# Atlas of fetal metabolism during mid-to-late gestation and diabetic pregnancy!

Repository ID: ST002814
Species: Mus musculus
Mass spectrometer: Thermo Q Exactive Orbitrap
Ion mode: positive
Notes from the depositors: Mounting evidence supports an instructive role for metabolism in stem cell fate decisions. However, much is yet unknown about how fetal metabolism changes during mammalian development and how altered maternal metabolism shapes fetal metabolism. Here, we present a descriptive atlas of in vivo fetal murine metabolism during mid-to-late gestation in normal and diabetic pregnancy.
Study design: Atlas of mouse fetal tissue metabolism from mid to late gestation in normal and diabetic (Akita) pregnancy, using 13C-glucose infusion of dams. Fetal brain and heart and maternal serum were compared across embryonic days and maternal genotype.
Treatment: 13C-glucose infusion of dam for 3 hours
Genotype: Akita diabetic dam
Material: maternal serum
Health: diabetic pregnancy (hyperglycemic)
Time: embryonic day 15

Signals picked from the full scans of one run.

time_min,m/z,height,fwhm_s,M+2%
19.25,384.904,9.4e3,293,-
19.25,133.097,6.4e3,280,-
19.25,111.117,5.1e3,290,-
19.25,223.954,4.7e3,78,-
19.25,180.101,4.4e3,108,-
19.25,177.086,4.4e3,122,-
19.25,279.092,4.2e3,114,-
19.37,212.173,2.0e4,39,-
19.37,476.851,4.5e3,61,-
19.37,252.990,4.2e3,25,-
19.37,286.200,3.7e3,22,-
19.43,110.060,4.4e3,172,-
19.43,198.123,4.2e3,54,-
19.43,325.959,3.9e3,22,-
19.49,148.096,6.2e3,322,-
19.49,151.086,3.9e3,74,-
19.55,297.959,4.2e4,299,-
19.55,202.068,2.8e4,296,-
19.55,235.977,7.3e3,272,-
19.55,224.128,6.1e3,315,-
19.55,316.990,5.7e3,265,-
19.55,298.958,5.1e3,196,-
19.55,216.123,5.0e3,308,-
19.55,161.050,4.7e3,203,-
19.61,374.902,4.0e4,296,-
19.61,118.052,4.5e3,39,-
19.67,212.012,3.4e4,53,-
19.67,538.837,1.0e4,265,-
19.67,140.959,5.0e3,248,-
19.67,178.956,4.3e3,32,-
19.67,179.027,4.0e3,28,-
19.73,212.130,3.4e4,29,-
19.73,118.120,6.8e3,288,-
19.73,354.034,4.2e3,75,-
19.73,298.921,3.7e3,29,-
19.73,215.157,3.6e3,36,-
19.79,458.884,7.0e3,286,-
19.79,572.825,4.6e3,68,-
19.79,198.943,4.1e3,96,-
19.85,212.104,2.8e4,279,-
19.85,212.108,1.1e4,157,-
19.85,125.096,4.4e3,18,-
19.85,309.165,4.2e3,153,-
19.85,225.122,3.9e3,92,-
19.91,203.052,1.3e4,320,-
19.91,454.867,6.5e3,272,-
19.91,191.127,5.8e3,312,-
19.91,108.081,4.7e3,258,-
19.91,218.936,4.0e3,60,-
19.91,198.123,3.6e3,14,-
19.96,124.041,4.6e3,79,-
19.96,235.956,4.1e3,46,-
20.02,418.892,3.2e4,296,-
20.02,271.089,3.9e3,21,-
20.08,212.058,1.8e4,28,-
20.08,280.983,8.0e3,265,-
20.08,198.016,5.8e3,254,-
20.08,405.198,5.1e3,192,-
20.08,180.101,4.3e3,137,-
20.08,198.148,3.9e3,81,-
20.15,212.052,1.1e4,114,-
20.20,212.090,6.4e4,21,-
20.20,359.920,7.9e3,269,-
20.20,352.919,7.0e3,268,-
20.20,419.891,6.8e3,272,-
20.20,191.110,6.7e3,322,-
20.20,171.172,6.1e3,96,-
20.20,186.123,4.6e3,318,-
20.20,496.868,4.4e3,71,-
20.20,171.120,3.8e3,116,-
20.20,552.833,3.6e3,29,-
20.20,447.924,3.5e3,28,-
20.26,212.014,3.4e4,74,-
20.26,142.005,2.6e4,300,-
20.26,178.968,1.8e4,276,-
20.26,536.861,7.9e3,279,-
20.26,379.898,4.8e3,214,-
20.26,176.961,4.2e3,25,-
20.26,241.085,4.2e3,36,-
20.26,113.096,3.8e3,42,-
20.32,421.320,5.5e3,260,-
20.32,178.956,4.9e3,21,-
20.32,189.123,4.4e3,21,-
20.38,308.090,5.5e3,272,-
20.38,299.956,4.8e3,251,-
20.38,143.048,4.2e3,32,-
20.38,206.102,4.0e3,200,-
20.38,198.123,3.9e3,39,-
20.44,212.063,3.4e4,56,-
20.44,223.979,6.6e3,272,-
20.49,212.177,4.8e4,102,-
20.49,76.040,2.4e4,328,-
20.49,162.070,1.3e4,312,-
20.49,274.958,1.1e4,275,-
20.49,275.977,7.8e3,282,-
20.49,244.117,5.6e3,297,-
20.49,176.128,4.8e3,53,-
20.49,196.117,4.6e3,150,-
20.56,240.047,8.5e3,283,-
20.56,212.072,8.3e3,127,-
